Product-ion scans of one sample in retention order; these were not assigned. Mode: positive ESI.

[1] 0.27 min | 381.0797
116.070, 77; 117.073, 3; 381.080, 100

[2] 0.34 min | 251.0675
85.028, 5; 104.960, 5; 123.082, 9; 130.099, 5; 130.997, 5; 138.054, 10; 141.965, 5; 158.026, 6; 162.994, 5; 163.063, 5; 175.056, 5; 186.026, 10; 195.069, 8; 197.060, 5; 203.883, 5; 204.040, 5; 219.055, 5; 251.067, 100

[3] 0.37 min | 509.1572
251.067, 43; 252.070, 6; 269.078, 5; 281.079, 100; 282.082, 12; 289.090, 4; 299.089, 20

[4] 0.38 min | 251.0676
95.013, 2; 102.026, 2; 116.993, 1; 120.065, 2; 128.022, 1; 129.014, 1; 168.065, 1; 186.008, 2; 186.032, 1; 188.057, 2; 196.075, 1; 197.134, 2; 199.040, 1; 207.009, 2; 219.051, 1; 233.028, 1; 246.118, 2; 251.068, 100

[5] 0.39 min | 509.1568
229.083, 4; 251.068, 45; 252.070, 9; 269.082, 7; 281.078, 100; 282.086, 16; 289.085, 7; 299.089, 17; 300.093, 4

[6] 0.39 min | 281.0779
85.028, 48; 91.038, 15; 97.027, 19; 101.054, 16; 124.989, 18; 127.039, 44; 145.051, 26; 152.053, 29; 192.991, 15; 197.203, 17; 203.053, 18; 217.166, 16; 245.032, 15; 258.085, 22; 259.093, 15; 265.058, 14; 265.155, 16; 281.078, 100

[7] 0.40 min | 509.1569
251.067, 42; 252.069, 6; 269.079, 6; 281.079, 100; 282.082, 21; 289.087, 6; 299.087, 17

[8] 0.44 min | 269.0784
85.029, 18; 86.039, 5; 97.027, 8; 97.967, 5; 127.037, 6; 128.042, 4; 135.078, 5; 136.061, 100; 137.063, 13; 142.999, 5; 145.047, 8; 159.043, 7; 211.079, 4; 215.038, 4; 229.095, 6; 266.070, 4

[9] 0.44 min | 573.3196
81.030, 24; 121.065, 5; 125.057, 22; 183.096, 6; 229.087, 7; 239.061, 5; 243.171, 52; 244.172, 6; 251.067, 6; 285.111, 6; 289.084, 6; 314.161, 13; 327.158, 25; 345.240, 100; 346.243, 33; 347.244, 5; 349.141, 77; 350.141, 11

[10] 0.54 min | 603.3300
81.030, 22; 125.058, 26; 163.146, 8; 203.051, 15; 229.085, 6; 243.170, 25; 259.094, 14; 271.098, 6; 281.078, 11; 289.088, 100; 290.090, 16; 327.160, 55; 328.162, 12; 337.052, 8; 345.240, 54; 346.240, 19; 349.142, 68; 350.139, 6

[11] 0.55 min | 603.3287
81.030, 14; 125.054, 12; 127.035, 6; 147.116, 6; 163.146, 6; 183.097, 5; 203.051, 9; 239.068, 6; 243.171, 22; 259.097, 10; 281.080, 6; 289.089, 100; 290.091, 6; 327.161, 25; 345.240, 58; 346.244, 9; 349.141, 65; 350.148, 8

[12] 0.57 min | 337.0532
81.072, 8; 147.036, 9; 149.131, 8; 163.154, 11; 173.106, 7; 175.036, 7; 203.182, 9; 243.070, 9; 251.067, 18; 258.080, 8; 259.096, 16; 291.079, 11; 311.060, 13; 315.105, 20; 316.097, 8; 319.036, 8; 335.075, 9; 337.052, 100

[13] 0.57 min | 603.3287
81.030, 15; 125.056, 7; 127.037, 10; 185.037, 5; 203.052, 11; 243.172, 19; 259.096, 14; 281.077, 9; 285.104, 5; 289.088, 100; 290.094, 9; 327.159, 23; 328.161, 10; 337.051, 7; 345.239, 49; 346.243, 11; 349.142, 58; 350.142, 5

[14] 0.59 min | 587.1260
162.054, 7; 216.981, 7; 234.989, 13; 239.071, 9; 259.096, 20; 261.061, 9; 265.158, 11; 271.092, 13; 275.023, 14; 276.026, 9; 285.112, 9; 289.089, 8; 321.025, 15; 327.159, 100; 328.161, 20; 345.237, 12; 483.078, 9; 587.124, 15

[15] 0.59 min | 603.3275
81.030, 7; 125.056, 8; 127.034, 7; 163.060, 5; 185.043, 5; 203.050, 14; 229.091, 5; 243.171, 15; 259.097, 13; 281.077, 8; 289.089, 100; 290.092, 15; 327.158, 31; 328.163, 9; 337.048, 5; 345.240, 39; 346.243, 12; 349.141, 56

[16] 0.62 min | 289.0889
127.036, 8; 185.041, 6; 203.052, 20; 204.056, 1; 229.085, 9; 230.088, 2; 251.067, 5; 266.070, 1; 269.074, 1; 275.076, 2; 289.090, 100

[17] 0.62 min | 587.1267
177.054, 8; 211.072, 9; 234.991, 21; 239.067, 14; 259.095, 18; 271.095, 16; 275.021, 50; 276.023, 7; 285.112, 9; 289.091, 15; 303.016, 7; 321.025, 16; 327.158, 100; 328.162, 11; 345.245, 11; 349.140, 8; 425.072, 18; 483.079, 9

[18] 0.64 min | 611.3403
127.035, 8; 185.041, 11; 203.052, 11; 229.089, 6; 289.088, 100; 290.090, 6; 349.140, 9; 350.147, 6; 381.103, 5

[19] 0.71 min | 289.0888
105.031, 11; 175.042, 13; 191.035, 8; 201.047, 11; 229.086, 100; 230.088, 10; 243.052, 8; 251.066, 56; 257.065, 16; 266.071, 30; 267.071, 16; 269.081, 19; 275.075, 53; 276.079, 11; 281.085, 8; 285.041, 10; 287.108, 12; 289.091, 71

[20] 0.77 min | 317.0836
105.033, 100; 123.041, 5; 138.041, 4; 175.040, 9; 229.046, 6; 243.062, 4; 259.096, 16; 269.136, 9; 315.103, 8; 317.085, 13

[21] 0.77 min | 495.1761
166.081, 6; 177.052, 14; 229.087, 8; 251.068, 49; 252.066, 6; 259.100, 5; 265.084, 100; 265.158, 13; 266.082, 10; 266.106, 6; 267.038, 8; 267.100, 68; 268.103, 16; 285.115, 9; 327.157, 7; 371.101, 5; 380.111, 8; 492.137, 5

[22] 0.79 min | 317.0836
105.032, 100; 106.034, 6; 123.045, 7; 147.027, 11; 175.040, 11; 176.944, 5; 229.052, 6; 229.086, 19; 241.147, 6; 251.051, 6; 254.121, 6; 259.099, 18; 273.092, 7; 297.053, 6; 298.108, 5; 299.067, 5; 301.087, 5; 317.082, 40

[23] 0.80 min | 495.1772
149.055, 8; 166.087, 7; 177.051, 18; 178.060, 8; 231.090, 6; 251.032, 6; 251.067, 33; 252.075, 8; 259.100, 8; 265.083, 100; 266.085, 19; 267.038, 6; 267.100, 43; 268.104, 20; 269.092, 6; 283.088, 7; 285.107, 10; 327.159, 9

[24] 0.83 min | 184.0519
95.045, 12; 97.968, 100; 113.962, 38; 123.045, 13; 128.946, 14; 134.017, 21; 141.960, 77; 147.986, 12; 148.979, 22; 152.030, 35; 155.067, 22; 159.970, 51; 160.972, 13; 161.031, 12; 164.015, 11; 170.042, 30; 172.040, 11; 177.977, 13

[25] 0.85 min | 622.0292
90.052, 7; 177.056, 6; 229.087, 12; 243.173, 6; 259.098, 17; 267.932, 5; 290.926, 6; 297.045, 8; 303.106, 7; 317.086, 5; 331.103, 5; 354.956, 5; 355.108, 7; 365.121, 5; 399.116, 6; 506.188, 6; 540.009, 6; 622.029, 100

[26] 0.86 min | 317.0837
99.043, 7; 105.033, 100; 106.037, 11; 123.041, 7; 149.057, 7; 155.033, 11; 161.043, 5; 163.074, 5; 186.990, 6; 229.050, 8; 237.015, 7; 259.092, 14; 260.101, 6; 269.137, 6; 273.049, 5; 306.097, 6; 315.098, 6; 317.085, 18

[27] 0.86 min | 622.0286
174.999, 11; 177.056, 10; 211.936, 8; 259.095, 10; 263.072, 8; 269.939, 10; 281.069, 9; 327.157, 8; 361.236, 9; 365.121, 14; 376.079, 8; 393.964, 14; 399.130, 16; 506.150, 11; 530.073, 10; 540.018, 9; 611.541, 8; 622.027, 100

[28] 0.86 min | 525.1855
118.041, 14; 145.028, 28; 175.039, 22; 177.056, 39; 178.054, 23; 188.068, 26; 205.114, 15; 208.098, 17; 229.086, 62; 259.092, 17; 265.082, 100; 265.162, 36; 266.080, 20; 267.098, 52; 281.080, 60; 289.081, 16; 299.089, 16; 522.152, 20

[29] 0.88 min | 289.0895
105.033, 6; 159.044, 11; 175.037, 10; 186.946, 7; 197.051, 5; 211.075, 6; 229.086, 100; 230.091, 13; 243.050, 11; 248.058, 7; 248.985, 5; 251.068, 72; 257.065, 19; 266.070, 25; 267.077, 8; 269.070, 8; 275.073, 41; 289.086, 59

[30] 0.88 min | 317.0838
105.033, 100; 106.037, 9; 123.042, 18; 125.007, 4; 147.028, 7; 149.055, 4; 153.043, 5; 189.055, 5; 229.049, 5; 231.104, 5; 251.063, 8; 260.112, 5; 269.132, 6; 291.054, 4; 297.066, 5; 299.166, 13; 315.106, 4; 317.087, 31

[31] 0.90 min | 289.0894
127.040, 11; 141.068, 7; 155.081, 9; 175.039, 12; 187.038, 9; 229.087, 100; 230.088, 34; 243.048, 8; 248.059, 10; 251.067, 93; 257.066, 10; 259.096, 8; 266.068, 27; 267.025, 6; 269.076, 24; 275.075, 62; 285.010, 8; 289.090, 49

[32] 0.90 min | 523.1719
105.033, 21; 145.028, 37; 167.035, 15; 175.035, 19; 177.052, 64; 229.085, 28; 245.117, 29; 259.097, 36; 260.102, 27; 265.085, 100; 265.154, 56; 266.084, 33; 267.100, 89; 268.099, 21; 275.005, 23; 281.078, 69; 311.063, 19; 521.227, 20

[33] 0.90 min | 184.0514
97.967, 56; 113.964, 31; 114.955, 14; 129.958, 10; 131.052, 8; 131.975, 19; 141.020, 8; 141.957, 91; 143.027, 13; 150.098, 8; 155.082, 9; 156.024, 9; 159.968, 100; 161.036, 21; 170.039, 24; 172.016, 11; 178.059, 12; 179.045, 8

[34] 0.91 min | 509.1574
251.068, 33; 252.072, 9; 269.077, 7; 281.079, 100; 282.080, 15; 299.088, 20

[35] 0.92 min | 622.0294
137.136, 10; 187.037, 13; 226.060, 10; 229.085, 44; 231.042, 12; 259.091, 14; 265.063, 11; 269.943, 15; 281.074, 22; 329.958, 10; 341.023, 11; 395.033, 11; 397.074, 19; 401.112, 11; 455.980, 11; 476.000, 16; 477.987, 15; 622.027, 100

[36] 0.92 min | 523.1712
145.026, 20; 146.060, 18; 177.054, 68; 188.069, 13; 189.054, 17; 229.086, 39; 259.095, 47; 265.081, 100; 265.153, 47; 266.086, 28; 267.041, 12; 267.099, 58; 281.078, 49; 282.088, 15; 303.116, 12; 306.102, 13; 371.100, 16; 411.134, 14

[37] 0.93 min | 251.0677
88.011, 1; 95.045, 1; 105.034, 2; 111.008, 1; 129.018, 1; 145.043, 1; 153.071, 1; 153.127, 1; 173.017, 1; 177.014, 1; 177.092, 1; 192.036, 1; 207.060, 2; 221.065, 1; 226.763, 1; 234.117, 1; 239.084, 1; 251.068, 100

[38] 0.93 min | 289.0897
97.019, 6; 105.033, 7; 165.069, 7; 175.042, 10; 191.041, 6; 229.087, 89; 230.089, 11; 243.046, 11; 251.067, 100; 257.055, 8; 259.100, 6; 266.070, 34; 266.999, 7; 267.064, 6; 269.083, 29; 275.075, 54; 285.019, 7; 289.088, 54

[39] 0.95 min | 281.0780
97.063, 6; 120.082, 7; 121.089, 6; 123.114, 5; 141.069, 5; 147.031, 6; 149.021, 7; 170.993, 5; 192.137, 5; 201.009, 5; 205.849, 6; 229.092, 6; 237.844, 5; 240.070, 6; 262.037, 8; 264.857, 5; 264.997, 5; 281.078, 100

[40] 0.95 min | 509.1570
251.067, 42; 252.073, 8; 269.076, 6; 281.078, 100; 282.082, 16; 299.090, 18

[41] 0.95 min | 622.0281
105.031, 9; 229.088, 10; 230.094, 10; 245.055, 8; 245.944, 9; 259.102, 14; 281.080, 11; 289.120, 9; 297.058, 10; 303.101, 13; 311.945, 7; 313.147, 9; 327.165, 10; 349.967, 9; 352.941, 8; 361.230, 11; 540.005, 10; 622.032, 100

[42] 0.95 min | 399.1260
121.060, 19; 152.103, 16; 177.055, 49; 193.014, 15; 205.013, 16; 211.072, 17; 226.066, 17; 229.078, 15; 239.067, 18; 259.096, 25; 281.076, 21; 290.080, 29; 319.036, 19; 331.045, 40; 349.055, 28; 386.110, 30; 397.079, 36; 399.128, 100

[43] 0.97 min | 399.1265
85.029, 23; 121.061, 29; 145.028, 27; 152.108, 16; 160.988, 17; 163.061, 16; 177.051, 34; 229.091, 17; 259.095, 20; 281.070, 18; 285.047, 19; 349.054, 32; 377.105, 16; 386.111, 86; 387.109, 23; 397.075, 21; 397.189, 23; 399.127, 100

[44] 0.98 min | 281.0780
105.031, 3; 109.103, 3; 125.131, 5; 127.035, 2; 144.131, 2; 145.052, 2; 149.141, 3; 165.064, 3; 182.034, 2; 209.065, 4; 229.089, 3; 246.083, 2; 247.079, 4; 258.082, 6; 263.026, 3; 272.053, 2; 278.078, 3; 281.079, 100

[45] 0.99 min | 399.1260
98.973, 13; 105.034, 14; 119.084, 9; 121.062, 11; 145.027, 20; 158.997, 10; 177.055, 21; 229.089, 10; 239.021, 16; 257.039, 10; 259.089, 12; 285.040, 12; 331.054, 22; 378.125, 9; 386.111, 54; 395.118, 13; 397.076, 37; 399.126, 100

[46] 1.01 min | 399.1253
117.032, 20; 121.062, 22; 127.040, 14; 131.068, 12; 145.028, 19; 150.091, 14; 177.055, 100; 229.085, 37; 239.022, 16; 243.064, 18; 313.027, 16; 357.162, 14; 361.182, 15; 377.106, 16; 386.108, 52; 395.113, 19; 397.072, 52; 399.129, 78

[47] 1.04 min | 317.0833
77.039, 6; 101.022, 10; 105.033, 100; 123.045, 9; 259.097, 8; 297.059, 4; 315.108, 6; 317.086, 39

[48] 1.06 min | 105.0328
77.037, 14; 81.034, 10; 88.020, 8; 88.047, 6; 95.050, 6; 105.034, 100

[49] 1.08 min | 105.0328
77.036, 23; 79.056, 5; 81.032, 6; 105.032, 100

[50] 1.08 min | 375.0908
97.026, 6; 105.032, 5; 116.071, 6; 127.038, 100; 128.039, 5; 145.021, 5; 151.043, 5; 289.052, 15; 373.107, 9; 373.137, 6; 375.093, 31

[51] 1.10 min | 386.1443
85.029, 9; 97.027, 5; 117.032, 7; 121.064, 77; 122.068, 13; 138.092, 14; 145.028, 27; 145.051, 4; 146.029, 5; 163.050, 8; 177.054, 100; 207.134, 7; 223.037, 6; 229.088, 5; 300.147, 7; 327.157, 8; 345.235, 5; 386.146, 76

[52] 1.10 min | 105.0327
77.007, 8; 77.036, 18; 86.063, 11; 95.047, 5; 103.097, 6; 105.033, 100

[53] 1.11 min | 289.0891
96.989, 5; 105.032, 13; 131.046, 6; 159.044, 6; 168.049, 5; 175.040, 18; 229.086, 100; 230.092, 21; 243.045, 15; 244.055, 6; 251.068, 50; 257.064, 12; 267.003, 7; 269.079, 16; 271.082, 10; 275.074, 40; 287.110, 10; 289.092, 76

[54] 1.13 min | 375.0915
105.033, 4; 127.039, 100; 128.041, 6; 289.056, 9; 329.125, 4; 373.112, 15; 375.089, 22

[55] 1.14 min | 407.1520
85.027, 7; 105.030, 12; 127.038, 6; 145.029, 6; 145.047, 8; 146.029, 5; 177.053, 26; 178.063, 6; 184.064, 5; 186.062, 5; 199.036, 14; 229.085, 9; 233.027, 23; 384.113, 5; 387.115, 5; 405.094, 5; 405.178, 15; 407.152, 100

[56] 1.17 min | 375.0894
127.039, 25; 145.027, 5; 146.029, 8; 147.044, 13; 163.038, 9; 189.053, 7; 195.100, 11; 196.128, 11; 197.078, 6; 203.042, 9; 227.054, 6; 229.087, 7; 289.051, 49; 329.118, 11; 373.061, 10; 373.112, 81; 373.183, 13; 375.091, 100

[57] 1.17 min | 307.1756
114.103, 5; 145.029, 28; 150.089, 4; 177.055, 100; 178.055, 8; 229.084, 9; 248.127, 8; 307.178, 73

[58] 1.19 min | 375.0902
98.035, 5; 147.043, 14; 151.039, 7; 175.036, 5; 213.071, 6; 229.075, 5; 230.088, 5; 245.060, 8; 289.052, 71; 289.091, 7; 290.058, 10; 329.119, 26; 333.110, 5; 342.234, 5; 363.113, 7; 373.109, 67; 373.183, 13; 375.091, 100

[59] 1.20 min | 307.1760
114.102, 12; 117.033, 7; 131.129, 4; 145.026, 22; 149.060, 9; 177.053, 100; 178.057, 11; 229.085, 10; 290.155, 5; 307.177, 90

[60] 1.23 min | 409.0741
83.047, 7; 105.030, 7; 127.041, 10; 136.059, 13; 145.028, 27; 149.058, 18; 159.031, 8; 177.055, 25; 183.100, 9; 188.069, 10; 199.034, 24; 233.025, 45; 236.982, 6; 248.053, 10; 277.105, 6; 301.039, 6; 365.054, 7; 409.075, 100

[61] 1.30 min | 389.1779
145.028, 31; 149.059, 8; 177.054, 100; 178.057, 9; 207.065, 7; 387.089, 13; 387.162, 7; 389.179, 48

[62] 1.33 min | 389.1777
117.033, 4; 145.028, 23; 177.054, 100; 178.058, 5; 207.065, 6; 387.160, 10; 389.178, 36

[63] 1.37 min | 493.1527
145.027, 13; 177.054, 68; 178.056, 11; 229.085, 5; 248.126, 9; 251.068, 5; 265.085, 19; 265.154, 100; 266.158, 11; 267.097, 12; 267.160, 4; 407.147, 6; 449.164, 18; 493.153, 46

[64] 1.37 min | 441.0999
145.035, 5; 177.053, 15; 178.052, 6; 190.086, 6; 192.038, 7; 192.066, 13; 193.048, 9; 197.080, 5; 204.066, 5; 229.091, 5; 262.033, 5; 274.067, 9; 315.123, 4; 397.101, 12; 439.087, 7; 439.150, 8; 439.217, 8; 441.102, 100

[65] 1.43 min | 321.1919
128.118, 7; 145.026, 29; 146.028, 4; 149.059, 8; 177.054, 92; 178.057, 9; 248.128, 13; 259.097, 13; 265.152, 9; 281.076, 29; 282.082, 7; 321.192, 100

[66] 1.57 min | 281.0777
79.054, 6; 84.081, 5; 105.030, 5; 113.058, 5; 115.071, 8; 120.081, 5; 145.062, 7; 174.097, 7; 177.051, 8; 202.028, 6; 211.056, 7; 233.084, 7; 249.089, 7; 263.033, 6; 264.065, 6; 268.075, 6; 279.166, 6; 281.078, 100

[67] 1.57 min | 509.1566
177.054, 10; 205.122, 5; 251.067, 29; 252.070, 12; 264.127, 7; 269.078, 8; 281.079, 100; 282.079, 17; 299.087, 14; 506.234, 5; 507.235, 7

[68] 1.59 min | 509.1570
145.028, 7; 177.052, 13; 187.108, 4; 207.066, 7; 251.066, 41; 252.071, 7; 264.121, 9; 269.081, 5; 281.078, 100; 282.083, 24; 299.089, 25; 326.141, 5; 506.242, 6; 507.231, 5

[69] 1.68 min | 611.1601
177.053, 35; 229.086, 26; 311.053, 59; 323.053, 38; 341.065, 100; 350.140, 26; 353.062, 47; 367.079, 28; 371.077, 30; 395.074, 62; 419.077, 50; 425.078, 26; 473.106, 70; 474.108, 26; 491.117, 34; 575.141, 33; 593.151, 80; 611.165, 69

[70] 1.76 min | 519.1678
119.049, 9; 131.048, 8; 145.028, 16; 147.044, 11; 175.037, 11; 177.055, 41; 201.054, 8; 207.065, 69; 208.068, 18; 218.054, 8; 243.102, 14; 259.096, 100; 260.097, 13; 373.126, 8; 475.181, 21; 517.198, 9; 517.220, 10; 519.169, 89

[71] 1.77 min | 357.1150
107.086, 14; 130.087, 6; 145.028, 13; 145.065, 9; 149.060, 9; 177.055, 41; 179.108, 11; 197.116, 69; 207.065, 7; 215.030, 14; 229.091, 6; 275.099, 6; 287.040, 24; 289.057, 12; 317.064, 9; 327.165, 6; 355.175, 9; 357.119, 100

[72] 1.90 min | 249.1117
85.026, 10; 87.007, 6; 105.017, 8; 109.026, 7; 118.063, 7; 120.080, 91; 127.039, 11; 128.060, 7; 129.068, 13; 145.064, 8; 146.059, 33; 157.059, 6; 159.079, 17; 187.076, 20; 188.071, 23; 204.080, 12; 206.080, 100; 249.112, 78

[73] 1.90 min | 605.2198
81.031, 20; 125.057, 18; 206.081, 8; 207.071, 14; 229.086, 14; 243.171, 21; 249.113, 9; 259.096, 12; 281.082, 13; 282.068, 7; 299.087, 8; 327.156, 12; 345.239, 79; 346.243, 27; 349.142, 100; 350.143, 20; 357.115, 42; 605.219, 96

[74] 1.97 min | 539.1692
124.077, 8; 137.057, 7; 147.042, 13; 150.092, 8; 152.072, 27; 170.080, 8; 175.037, 16; 177.053, 17; 207.064, 62; 208.066, 12; 209.077, 11; 281.078, 100; 282.085, 8; 299.089, 14; 355.123, 7; 356.118, 13; 518.194, 8; 520.175, 11

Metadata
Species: Citrus sinensis
Acquired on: maXis 4G
Preparation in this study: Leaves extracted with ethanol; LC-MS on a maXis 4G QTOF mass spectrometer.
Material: leaf
Method: maXis 4G LC-MS
Extract: ethanol
Data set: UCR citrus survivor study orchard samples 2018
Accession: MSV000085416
